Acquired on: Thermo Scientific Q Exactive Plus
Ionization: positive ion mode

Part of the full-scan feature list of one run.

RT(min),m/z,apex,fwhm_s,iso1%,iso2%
8.25,459.3035,1.5e6,4,52,-
8.25,650.3591,1.1e6,10,35,7
8.25,497.3115,8.3e5,9,48,-
8.25,447.7657,6.1e5,4,41,-
8.25,222.1126,6.0e5,4,-,-
8.26,437.2545,1.9e6,10,12,5
8.26,337.1759,1.2e6,4,17,-
8.29,426.2460,1.2e6,4,44,-
8.32,437.7560,8.2e5,10,-,-
8.32,428.7415,6.5e5,10,16,-
8.33,349.2201,2.8e6,4,32,-
8.33,340.7069,1.8e6,4,34,-
8.33,318.1962,1.3e6,4,34,-
8.33,663.3793,8.3e5,4,25,-
8.33,253.1507,4.9e5,3,-,-
8.34,229.1436,7.1e5,4,11,-
8.34,886.5213,6.3e5,8,42,16
8.36,408.2696,7.6e5,4,38,-
8.37,435.2511,2.8e6,6,40,-
8.37,466.2935,5.2e5,6,47,-
8.38,387.1648,2.5e6,5,21,4
8.38,916.5681,2.4e6,3,45,14
8.38,488.2699,2.1e6,4,24,5
8.38,409.1468,1.8e6,4,17,-
8.38,481.3166,1.2e6,3,51,-
8.38,469.7785,4.8e5,4,59,-
8.40,432.2229,1.7e6,5,19,4
8.40,519.3244,8.4e5,9,52,-
8.40,237.0756,6.1e5,4,11,-
8.41,459.2675,2.0e6,10,40,-
8.41,342.2276,7.3e5,4,20,-
8.42,448.2590,1.0e6,4,46,-
8.44,450.7542,6.3e5,9,48,-
8.45,356.2096,4.8e5,6,30,-
8.46,694.3851,9.4e5,10,33,10
8.46,252.1430,6.1e5,3,21,-
8.46,400.2905,4.8e5,8,-,-
8.48,176.0707,1.4e6,5,9,-
8.48,537.3893,5.1e5,4,33,-
8.48,130.0651,4.7e5,5,-,-
8.50,362.7198,3.9e6,4,35,-
8.50,457.2641,2.5e6,5,42,-
8.50,340.2092,1.9e6,4,31,-
8.50,354.2066,8.6e5,3,36,-
8.50,430.2827,8.1e5,4,38,-
8.52,960.5942,1.6e6,4,47,18
8.52,503.3297,1.1e6,4,46,-
8.52,541.3373,7.9e5,10,50,-
8.52,491.7915,5.3e5,4,49,-
8.54,218.2117,3.2e6,4,13,-
8.56,481.2806,2.1e6,10,44,-
8.56,470.2721,1.2e6,3,42,-
8.57,174.1853,7.0e5,4,-,-
8.58,127.0154,3.6e6,5,2,-
8.58,228.1361,1.4e6,5,9,-
8.58,205.0601,8.7e5,5,-,-
8.58,365.1489,5.2e5,3,-,-
8.60,472.7673,7.4e5,9,46,-
8.61,418.1706,6.5e5,6,14,-
8.62,479.2769,2.8e6,6,46,-
8.62,1004.6203,1.2e6,4,48,18
8.62,525.3431,7.7e5,4,65,-
8.62,738.4112,7.6e5,9,38,9
8.64,532.2958,1.7e6,5,27,5
8.64,378.2226,1.1e6,6,38,-
8.64,563.3506,7.5e5,9,49,-
8.64,513.8043,4.7e5,4,51,-
8.65,431.1910,1.8e6,5,23,-
8.65,476.2487,8.4e5,6,19,-
8.65,453.1728,7.3e5,6,22,-
8.65,452.2956,7.2e5,4,50,-
8.65,237.0751,4.8e5,4,-,-
8.66,768.4581,3.3e6,3,37,10
8.66,362.2222,1.9e6,3,36,-
8.66,376.2197,1.2e6,3,41,-
8.66,240.0689,4.8e5,4,-,-
8.68,503.2935,2.1e6,9,48,-
8.68,492.2849,9.5e5,3,50,-
8.68,679.2969,6.6e5,4,39,-
8.69,202.1437,6.9e5,5,-,-
8.72,408.2697,5.8e5,3,38,-
8.72,444.3165,4.8e5,7,20,-
8.73,585.3638,5.9e5,9,61,-
8.74,501.2902,2.5e6,5,47,-
8.74,494.7803,6.6e5,9,51,-
8.74,547.3562,6.3e5,5,57,-
8.76,468.2491,3.0e6,3,31,4
8.76,1048.6468,6.6e5,5,51,19
8.77,474.3088,8.0e5,3,37,-
8.78,309.2272,3.4e6,10,16,2
8.80,400.2360,1.9e6,6,35,-
8.80,326.2538,1.1e6,11,20,-
8.80,525.8084,9.2e5,9,38,-
8.80,514.2984,6.5e5,4,56,-
8.80,391.7227,6.4e5,6,37,-
8.80,782.4377,5.8e5,8,33,10
8.81,398.2330,1.7e6,4,34,-
8.81,384.2354,1.5e6,4,-,-
8.81,448.3421,5.1e5,4,28,-
8.82,812.4847,1.8e6,5,38,10
8.84,525.3068,2.0e6,9,-,-
8.84,335.1602,8.2e5,4,20,-
8.84,462.1968,6.3e5,14,25,-
8.84,607.3771,5.3e5,10,59,-
8.85,576.3224,1.5e6,4,30,-
8.85,516.7935,7.0e5,7,51,-
8.85,569.3699,5.0e5,3,73,-
8.86,531.8167,4.0e6,6,55,-
8.86,523.3034,2.3e6,5,55,-
8.86,475.2174,1.4e6,5,27,-
8.86,1092.6732,6.4e5,4,52,16
8.89,202.1438,9.0e5,5,-,-
8.89,496.3218,6.8e5,4,46,-
8.90,536.3114,7.7e5,3,50,-
8.93,547.3198,1.9e6,9,52,-
8.93,281.1021,1.1e6,3,13,-
8.93,262.1652,8.1e5,3,-,-
8.93,324.2382,7.3e5,9,15,-
8.93,227.1280,6.5e5,4,-,-
8.94,422.2490,2.4e6,8,40,-
8.94,303.1705,1.1e6,6,20,-
8.94,413.7359,9.4e5,5,44,-
8.96,267.1228,3.2e6,4,15,-
8.96,420.2460,2.2e6,3,33,-
8.96,856.5107,1.3e6,4,43,13
8.96,406.2485,1.1e6,4,-,-
8.96,390.9226,7.9e5,4,61,-
8.96,285.1334,7.6e5,6,16,-
8.96,249.1124,6.6e5,6,13,-
8.96,1136.6997,6.2e5,3,50,21
8.96,538.8065,6.2e5,8,67,-
8.96,385.2470,5.5e5,4,61,-
8.97,553.8300,3.8e6,6,50,-
8.97,545.3163,2.0e6,6,58,-
8.97,379.5716,1.3e6,4,47,-
8.97,373.8961,9.6e5,4,46,-
9.00,418.2125,1.1e6,3,26,-
9.01,558.3246,6.6e5,3,53,-
9.01,518.3351,5.4e5,4,50,-
9.04,569.3332,1.6e6,9,-,-
9.04,506.2230,8.5e5,11,24,-
9.05,620.3490,1.3e6,4,30,7
9.06,394.2471,3.0e6,3,56,-
9.06,399.9226,2.6e6,3,52,-
9.06,388.5716,2.0e6,3,57,-
9.06,519.2435,1.2e6,5,24,-
9.06,1180.7266,5.2e5,3,49,-
9.08,575.8433,3.2e6,6,61,-
9.08,567.3300,1.9e6,5,57,-
9.08,435.7491,1.0e6,5,40,-
9.08,569.8349,8.8e5,9,36,-
9.08,560.8200,5.9e5,8,56,-
9.09,444.2623,2.6e6,7,40,-
9.09,442.2593,2.0e6,4,47,-
9.09,900.5371,1.0e6,4,48,14
9.09,428.2619,7.7e5,4,-,-
9.11,540.3479,4.9e5,4,55,-
9.16,414.5979,4.4e6,3,56,-
9.16,604.3664,4.2e6,3,56,-
9.16,403.2469,3.2e6,3,60,-
9.17,597.8562,2.6e6,6,59,-
9.17,589.3429,1.5e6,5,51,-
9.17,591.3460,1.4e6,9,59,-
9.17,410.2580,7.1e5,7,56,-
9.17,582.8328,5.2e5,8,56,-
9.19,418.2127,1.1e6,4,26,-
9.19,468.3068,9.8e5,6,28,13
9.20,255.0654,1.3e6,4,16,-
9.21,466.2753,2.8e6,6,42,-
9.21,464.2723,2.5e6,4,43,-
9.21,457.7620,1.1e6,5,39,-
9.21,944.5632,5.7e5,3,42,-
9.21,450.2746,5.0e5,4,-,-
9.23,550.2491,8.9e5,10,30,-
9.23,448.3420,4.9e5,4,-,-
9.24,613.3589,1.4e6,7,57,-
9.24,664.3748,1.2e6,4,34,-
9.24,563.2698,9.4e5,5,33,-
9.24,253.1509,9.1e5,3,28,-
9.25,417.9222,4.0e6,4,64,-
9.25,626.3793,2.6e6,4,59,-
9.25,184.1153,2.0e6,4,9,-
9.27,424.9330,3.1e6,4,60,-
9.27,619.8691,2.1e6,6,64,-
9.27,611.3557,1.3e6,6,52,-
9.27,257.0809,1.2e6,4,15,-
9.27,419.2576,9.3e5,4,57,-
9.27,413.5819,8.5e5,5,69,-
9.27,407.9064,5.5e5,4,82,-
9.29,267.1380,2.3e6,5,18,-
9.29,285.1486,1.4e6,5,20,-
9.32,988.5884,6.3e5,3,47,-
9.32,382.2223,5.5e5,4,18,-
9.33,656.9054,3.6e6,4,70,-
9.33,486.2850,2.3e6,4,49,-
9.33,488.2880,2.3e6,7,50,-
9.33,648.3922,2.2e6,3,63,-
9.33,479.7748,1.2e6,5,42,-
9.33,451.2754,4.7e5,3,-,-
9.35,650.3953,4.0e6,6,64,-
